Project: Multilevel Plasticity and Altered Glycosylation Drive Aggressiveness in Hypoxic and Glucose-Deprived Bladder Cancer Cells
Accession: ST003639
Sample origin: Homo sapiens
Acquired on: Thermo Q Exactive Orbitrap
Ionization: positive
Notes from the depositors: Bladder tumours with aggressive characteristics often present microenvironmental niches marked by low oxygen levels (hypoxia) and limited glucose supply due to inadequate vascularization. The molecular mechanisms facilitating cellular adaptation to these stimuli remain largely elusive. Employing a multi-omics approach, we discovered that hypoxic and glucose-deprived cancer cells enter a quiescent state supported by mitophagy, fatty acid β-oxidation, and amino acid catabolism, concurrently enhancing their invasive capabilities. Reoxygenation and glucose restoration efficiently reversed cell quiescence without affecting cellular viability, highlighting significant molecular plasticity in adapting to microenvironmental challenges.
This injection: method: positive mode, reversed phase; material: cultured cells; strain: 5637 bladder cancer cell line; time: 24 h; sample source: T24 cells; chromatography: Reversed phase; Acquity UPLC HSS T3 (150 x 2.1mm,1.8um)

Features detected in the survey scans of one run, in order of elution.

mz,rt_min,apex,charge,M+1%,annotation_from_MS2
462.259,5.42,1.5e6,1,19,
540.202,5.42,9.6e5,1,23,
318.077,5.42,6.9e5,2,29,
482.246,5.42,5.7e5,-,-,
289.578,5.42,5.5e5,2,24,
267.117,5.42,5.4e5,-,-,
486.210,5.42,5.4e5,2,59,
247.602,5.42,5.4e5,-,-,
494.196,5.42,4.8e5,2,30,
248.621,5.42,3.9e5,-,-,
466.739,5.42,3.8e5,-,-,
451.262,5.42,3.7e5,-,-,
252.140,5.44,1.4e6,2,28,
524.229,5.44,1.1e6,1,29,
310.091,5.44,9.7e5,2,26,
281.592,5.44,3.9e5,-,-,
288.628,5.44,3.8e5,-,-,
89.508,5.46,4.4e6,-,-,
158.154,5.46,2.5e6,1,10,
172.170,5.56,7.9e5,-,-,
249.206,5.63,4.1e6,1,15,C13H29O4+
173.154,5.63,5.1e5,-,-,
271.188,5.65,8.6e5,1,12,
302.305,5.67,2.8e6,1,18,
89.507,5.69,4.6e6,-,-,
81.521,5.69,4.5e6,-,-,
109.023,5.71,8.1e5,1,8,
346.331,5.71,4.9e5,1,21,
89.072,5.73,1.9e6,-,-,
197.001,5.73,3.5e5,-,-,
281.095,5.81,6.7e5,1,12,
125.038,5.86,5.9e5,-,-,
317.115,5.86,3.5e5,-,-,
81.521,5.88,4.4e6,-,-,
102.092,5.92,9.2e5,-,-,C5H12NO+
88.076,5.98,4.1e5,-,-,
167.013,6.00,6.9e6,-,-,
153.993,6.00,2.5e6,-,-,
149.023,6.05,2.4e7,1,9,
177.055,6.05,9.6e6,1,11,
245.078,6.05,3.1e6,1,13,
223.096,6.05,3.1e6,1,12,C12H14O4 [M+H]+
172.052,6.05,7.7e5,2,18,
180.038,6.05,7.0e5,-,-,
261.052,6.05,5.2e5,-,-,
307.049,6.05,4.1e5,-,-,
190.050,6.05,4.1e5,-,-,
323.021,6.05,3.9e5,-,-,
155.529,6.05,3.7e5,-,-,
89.507,6.06,4.1e6,-,-,
229.105,6.06,6.9e5,1,13,
121.029,6.06,4.0e5,-,-,
99.014,6.06,3.6e5,-,-,
89.508,6.15,3.6e6,-,-,
372.311,6.15,5.0e5,-,-,
312.943,6.19,6.8e5,-,-,
74.061,6.19,5.6e5,-,-,
89.072,6.21,2.1e6,1,5,
99.014,6.25,3.8e5,-,-,
81.521,6.27,4.1e6,-,-,
327.008,6.27,1.7e6,1,13,
317.136,6.27,9.7e5,1,19,
277.143,6.27,8.9e5,1,15,
331.002,6.27,5.4e5,-,-,
97.992,6.30,2.4e6,-,-,
214.126,6.32,7.4e5,-,-,
89.507,6.34,3.6e6,-,-,
181.988,6.34,2.4e6,-,-,
109.522,6.34,2.2e6,-,-,
81.521,6.38,4.1e6,-,-,
89.507,6.38,3.6e6,-,-,
154.005,6.40,4.2e5,-,-,
110.522,6.42,7.2e5,-,-,
94.046,6.44,2.0e6,-,-,
398.326,6.46,4.7e5,1,20,
270.919,6.51,4.1e5,-,-,
330.336,6.53,3.3e6,1,20,C20H44NO2+
374.363,6.57,8.4e5,1,23,
184.003,6.57,6.6e5,-,-,
247.596,6.59,3.5e5,-,-,
415.211,6.61,4.2e6,1,25,
432.238,6.61,3.1e6,1,26,
295.110,6.61,2.1e6,1,16,
453.167,6.61,1.7e6,1,28,
437.193,6.61,1.3e6,1,31,
279.138,6.61,1.1e6,1,14,
294.113,6.61,5.5e5,-,-,
460.269,6.61,5.3e5,1,36,
238.111,6.61,3.7e5,-,-,
102.034,6.63,8.8e6,-,-,
79.022,6.72,3.5e6,-,-,
186.185,6.72,5.1e5,-,-,
114.092,6.74,7.5e6,-,-,C6H12NO+
102.536,6.74,8.5e5,-,-,
142.123,6.78,1.3e6,-,-,C8H16NO+
100.076,6.80,9.1e5,-,-,
81.521,6.89,3.6e6,-,-,
81.521,6.97,3.5e6,-,-,
227.200,6.97,8.5e5,1,15,C14H27O2+
400.342,7.01,9.6e6,1,25,C23H46NO4+
89.072,7.01,2.0e6,-,-,
511.472,7.01,5.1e5,1,38,
497.456,7.01,3.8e5,1,36,
415.211,7.04,7.3e5,1,25,
437.193,7.06,5.5e5,1,28,
453.167,7.06,5.5e5,1,27,
164.067,7.06,4.4e5,-,-,
168.016,7.08,4.0e5,-,-,
102.128,7.10,5.0e6,-,-,
139.018,7.12,2.0e6,-,-,
99.532,7.12,3.8e5,-,-,
149.060,7.19,6.7e5,1,9,C9H9O2+
337.104,7.19,5.5e5,1,19,
426.357,7.23,4.2e6,1,31,C25H48NO4+
102.034,7.25,8.5e6,-,-,
174.128,7.29,8.6e6,1,12,2;2;4-Trimethyl-1;2-dihydroquinoline; C12H15N [M+H]+
81.521,7.29,3.5e6,-,-,
219.174,7.31,4.8e5,1,18,
259.167,7.31,4.2e5,1,17,
237.185,7.31,4.2e5,1,20,
358.368,7.38,1.1e6,1,26,C22H48NO2+
309.126,7.38,3.9e5,-,-,
293.153,7.38,3.6e5,-,-,
402.394,7.40,4.9e5,1,31,
414.358,7.44,8.6e5,1,28,C24H48NO4+
200.201,7.44,6.3e5,-,-,
111.021,7.49,4.4e5,-,-,
89.072,7.53,2.1e6,-,-,
368.352,7.53,4.1e5,-,-,
89.072,7.66,2.0e6,-,-,
81.521,7.75,2.5e6,-,-,
111.040,7.81,8.8e5,-,-,
428.373,7.83,1.7e7,1,28,
496.340,7.83,1.0e6,1,26,LPC 16:0; C24H50NO7P [M+H]+
104.107,7.83,4.7e5,-,-,
327.078,7.85,3.9e5,-,-,
89.072,7.88,2.1e6,-,-,
255.944,7.92,7.0e5,-,-,
267.172,7.92,4.9e5,-,-,C12H28O4P+
522.355,7.94,4.9e5,1,33,
454.389,7.99,3.7e5,1,27,
265.216,8.07,1.1e6,1,15,
122.547,8.07,6.2e5,-,-,
480.308,8.10,4.9e5,1,27,
369.351,8.12,5.4e5,1,28,
522.355,8.18,9.6e5,1,28,LPC 18:1; C26H52NO7P [M+H]+
104.107,8.18,4.8e5,-,-,C5H14NO+
245.175,8.23,4.3e5,-,-,
308.279,8.25,9.5e5,1,18,C16H38NO4+
291.253,8.25,8.5e5,1,19,
247.227,8.25,5.9e5,-,-,
352.306,8.25,3.7e5,-,-,
269.209,8.25,3.6e5,-,-,
151.097,8.25,3.5e5,-,-,
355.224,8.27,3.8e5,-,-,
173.079,8.36,4.3e5,-,-,
89.072,8.41,1.9e6,-,-,
399.250,8.45,1.8e6,1,21,C18H40O7P+
81.521,8.47,1.5e6,-,-,
163.075,8.47,8.5e5,1,13,C10H11O2+
185.023,8.52,3.9e5,-,-,
313.143,8.58,1.4e7,1,22,
335.125,8.58,5.3e6,1,22,
351.099,8.58,2.8e6,1,21,
91.055,8.58,1.7e6,-,-,
319.151,8.58,7.9e5,1,19,
358.201,8.58,6.1e5,1,24,
136.011,8.61,3.7e5,-,-,
364.269,8.63,7.6e5,1,20,
143.107,8.63,3.7e5,-,-,
136.030,8.63,3.6e5,-,-,
89.072,8.67,1.7e6,-,-,
269.247,8.69,7.2e5,-,-,C17H33O2+
130.159,8.72,3.0e6,-,-,C8H20N+
136.013,8.72,3.7e5,-,-,
223.096,8.76,3.3e6,1,15,
363.111,8.76,1.1e6,1,20,
83.061,8.76,6.7e5,-,-,
563.318,8.76,6.4e5,1,37,
302.070,8.76,6.3e5,-,-,
167.034,8.76,5.1e5,-,-,
343.096,8.76,3.6e5,-,-,
149.023,8.78,2.0e8,1,9,
279.159,8.78,1.5e8,1,18,
301.141,8.78,2.0e7,1,17,
317.115,8.78,7.1e6,1,18,
190.050,8.78,4.3e6,1,11,C10H8NO3+
121.029,8.78,4.2e6,1,7,
437.208,8.78,1.9e6,2,52,
318.646,8.78,1.7e6,2,39,
200.083,8.78,1.5e6,2,24,
579.292,8.78,1.4e6,1,35,
404.138,8.78,8.0e5,1,19,
641.262,8.78,7.6e5,1,34,
298.132,8.78,5.6e5,2,47,
429.219,8.78,5.4e5,2,61,
290.143,8.78,3.8e5,2,59,
205.086,8.80,3.2e7,1,14,
285.167,8.80,1.4e6,1,20,
220.596,8.80,7.0e5,2,23,
326.193,8.80,3.5e5,1,23,
148.973,8.82,7.1e5,-,-,
324.217,8.85,3.9e5,-,-,
261.242,9.00,8.3e5,1,15,
322.295,9.00,4.7e5,1,18,
305.268,9.00,4.2e5,1,21,
482.324,9.09,4.1e5,1,31,
89.072,9.11,1.8e6,-,-,
524.371,9.22,5.3e5,1,29,LPC 18:0; C26H54NO7P [M+H]+
308.258,9.34,6.0e5,1,17,C19H34NO2+
403.232,9.52,5.5e5,1,21,
502.316,9.58,1.7e6,1,34,C29H44NO6+
89.072,9.58,1.5e6,-,-,
485.289,9.58,1.1e6,1,31,C29H41O6+
523.245,9.58,3.5e5,-,-,
280.263,9.61,4.3e5,1,20,
704.576,9.65,4.0e5,1,39,
275.258,9.70,8.1e5,1,19,
336.311,9.70,4.1e5,-,-,
292.284,9.70,3.5e5,-,-,
703.573,9.72,9.5e5,-,-,
786.598,9.72,8.2e5,1,50,PC 36:2; C44H84NO8P [M+H]+
706.536,9.72,6.2e5,-,-,PC 30:0; C38H76NO8P [M+H]+
251.047,9.85,2.3e6,1,14,
89.072,9.97,1.5e6,-,-,
746.567,10.10,4.3e5,-,-,
200.164,10.10,4.1e5,-,-,C11H22NO2+
732.552,10.13,2.4e6,1,45,
758.567,10.13,1.4e6,1,45,PC 34:2; C42H80NO8P [M+H]+
256.263,10.13,1.3e6,1,18,
730.536,10.13,5.0e5,1,43,PC 32:2; C40H76NO8P [M+H]+
654.331,10.31,1.7e6,1,36,
637.304,10.31,9.6e5,1,36,
282.279,10.37,7.1e5,1,18,
136.032,10.42,5.7e5,-,-,
270.279,10.53,3.8e6,1,18,C17H36NO+
315.253,10.53,2.8e6,1,20,Dibutyl sebacate; C18H34O4 [M+H]+
136.030,10.53,8.3e5,-,-,
663.452,10.53,5.8e5,1,51,
332.279,10.53,5.4e5,1,18,C18H38NO4+
136.026,10.53,4.8e5,-,-,
420.332,10.55,2.7e6,1,26,
171.138,10.55,6.7e5,-,-,
335.221,10.62,6.5e5,1,21,
164.053,10.64,1.1e6,-,-,C9H10NS+
135.981,10.64,4.0e5,-,-,
169.170,10.66,8.1e5,-,-,C10H21N2+
113.108,10.69,1.7e6,-,-,C6H13N2+
173.086,10.69,1.2e6,-,-,
136.013,10.69,8.2e5,1,7,
136.031,10.69,6.4e5,-,-,
130.065,10.69,4.6e5,-,-,
282.221,10.71,1.1e6,1,24,
108.081,10.71,8.6e5,-,-,C7H10N+
138.017,10.73,2.5e6,-,-,
136.027,10.73,5.7e5,-,-,
228.196,10.75,7.3e6,1,14,C13H26NO2+
226.180,10.75,4.6e6,1,13,C13H24NO2+
244.191,10.75,9.7e5,-,-,C13H26NO3+
208.170,10.75,8.3e5,-,-,C13H22NO+
136.011,10.75,6.6e5,-,-,
173.133,10.75,5.7e5,1,18,
191.143,10.75,5.4e5,-,-,
137.021,10.75,4.8e5,-,-,
211.169,10.75,4.2e5,-,-,
193.159,10.75,4.0e5,-,-,
152.033,10.75,4.0e5,-,-,
209.154,10.78,9.8e5,1,15,C13H21O2+
192.084,10.82,1.7e6,-,-,C11H14NS+
89.072,10.82,1.6e6,-,-,
176.143,10.82,1.5e6,-,-,
94.066,10.82,3.9e5,-,-,
106.066,10.82,3.5e5,-,-,
135.980,10.84,4.8e5,-,-,
136.065,10.84,4.4e5,-,-,
136.031,10.86,7.3e5,1,9,
136.016,10.86,5.9e5,-,-,
228.196,10.93,6.5e6,1,15,C13H26NO2+
144.982,10.93,3.0e6,-,-,
244.191,10.93,2.7e6,1,13,C13H26NO3+
135.979,10.93,5.6e5,-,-,
198.185,10.93,5.3e5,-,-,
193.159,10.93,4.3e5,-,-,
211.169,10.93,3.5e5,-,-,
117.103,10.95,4.8e6,1,6,C5H13N2O+
124.087,10.95,5.7e5,-,-,
89.072,10.97,1.5e6,1,4,
136.017,10.97,6.0e5,-,-,
547.490,11.00,7.1e5,1,44,C36H67OS+
136.064,11.00,6.1e5,-,-,
271.274,11.02,5.1e5,-,-,
136.022,11.04,7.2e7,1,8,C7H6NS+
563.521,11.04,1.0e6,-,-,
648.461,11.04,8.6e5,-,-,
151.040,11.04,7.6e5,-,-,
182.009,11.06,1.1e6,-,-,
550.510,11.06,4.5e5,-,-,
560.494,11.06,3.6e5,-,-,
135.980,11.11,6.0e5,-,-,
557.474,11.15,3.6e5,1,40,
647.457,11.17,1.7e6,-,-,
573.506,11.17,1.2e6,-,-,
561.506,11.17,1.1e6,1,44,
549.506,11.17,1.1e6,-,-,C36H69OS+
575.521,11.17,9.9e5,1,38,
173.165,11.17,9.9e5,1,11,
585.506,11.17,9.5e5,-,-,
212.020,11.17,7.6e5,-,-,C9H10NOS2+
583.490,11.17,5.9e5,1,40,
535.490,11.17,5.4e5,-,-,
681.418,11.17,4.7e5,-,-,
551.522,11.20,9.6e5,1,43,
587.521,11.20,9.2e5,1,45,
559.490,11.20,8.3e5,-,-,C37H67OS+
571.490,11.20,7.5e5,1,43,
537.506,11.20,5.8e5,-,-,
539.522,11.20,4.5e5,-,-,
564.525,11.20,4.3e5,-,-,
150.037,11.22,8.4e6,-,-,C8H8NS+
178.068,11.22,1.8e6,-,-,C10H12NS+
599.521,11.22,8.7e5,1,45,
136.017,11.22,5.2e5,-,-,
137.021,11.24,4.9e5,-,-,
574.509,11.29,5.1e5,-,-,
284.295,11.31,1.9e6,1,20,
363.253,11.35,7.0e5,1,27,C22H35O4+
135.980,11.40,5.2e5,-,-,
136.065,11.40,4.3e5,-,-,
310.310,11.44,5.4e5,-,-,C20H40NO+
597.506,11.46,7.4e5,-,-,
136.063,11.46,5.7e5,-,-,
586.509,11.46,4.2e5,-,-,
806.567,11.46,3.5e5,1,50,
135.979,11.55,5.5e5,-,-,
427.378,11.60,4.6e5,1,28,C26H51O4+
136.016,11.67,5.4e5,-,-,
595.490,11.71,3.8e5,-,-,
136.065,12.11,4.5e5,-,-,
135.980,12.11,4.1e5,-,-,
536.165,12.14,9.1e5,1,48,
195.123,12.36,4.9e5,1,9,
136.012,12.47,5.8e5,-,-,
138.077,12.52,2.6e6,1,6,C5H8N5+
136.016,12.54,4.9e5,-,-,
391.284,12.60,2.5e7,1,26,
149.023,12.60,1.3e7,1,9,
413.266,12.60,1.8e6,1,26,
121.029,12.60,6.4e5,-,-,
167.034,12.60,5.2e5,-,-,
429.240,12.60,4.7e5,1,21,
113.133,12.60,3.8e5,-,-,
190.050,12.60,3.8e5,-,-,
71.086,12.60,3.6e5,-,-,
136.013,12.65,8.3e5,-,-,
371.315,12.69,1.3e6,1,25,Di(2-ethylhexyl) adipate; C22H42O4 [M+H]+
136.065,12.72,5.3e5,-,-,
136.031,12.74,7.4e5,-,-,
136.063,12.92,5.0e5,-,-,
136.016,12.94,5.3e5,-,-,
137.021,12.94,4.7e5,-,-,
136.030,12.98,7.2e5,1,8,
135.980,12.98,4.9e5,-,-,
338.341,13.03,6.2e6,1,24,FA 22:1 amide; C22H43NO [M+H]+
612.181,13.05,3.7e5,1,47,
610.183,13.09,9.7e5,-,-,
136.013,13.09,8.2e5,-,-,
135.978,13.09,4.5e5,-,-,
136.012,13.12,6.0e5,-,-,
611.184,13.16,5.6e5,-,-,
687.199,13.18,4.4e5,-,-,
135.980,13.23,4.8e5,-,-,
685.202,13.27,1.3e6,-,-,
136.017,13.27,4.5e5,-,-,
686.200,13.41,9.8e5,-,-,
684.201,13.43,2.0e6,-,-,
136.065,13.45,4.1e5,-,-,
136.031,13.61,6.8e5,-,-,
136.064,13.65,4.2e5,-,-,
136.013,13.70,6.2e5,-,-,
136.029,13.72,6.4e5,-,-,
136.012,13.72,5.3e5,-,-,
135.980,13.72,4.7e5,-,-,
782.566,13.79,6.8e5,-,-,C42H82NNaO8P+
135.978,13.85,4.0e5,-,-,
136.013,13.99,6.0e5,-,-,
136.064,14.10,4.7e5,-,-,
135.979,14.19,4.8e5,1,8,
137.021,14.26,4.1e5,-,-,
808.582,14.35,5.2e5,-,-,
136.011,14.37,5.3e5,-,-,
784.582,14.39,4.2e5,1,51,
135.979,14.41,4.6e5,1,9,
136.016,14.46,5.0e5,-,-,
136.031,14.48,6.4e5,-,-,
136.065,14.53,4.4e5,-,-,
135.980,14.53,3.8e5,-,-,
136.030,14.55,7.2e5,-,-,
136.011,14.55,3.6e5,-,-,
136.017,14.57,4.8e5,-,-,
136.013,14.66,6.4e5,-,-,
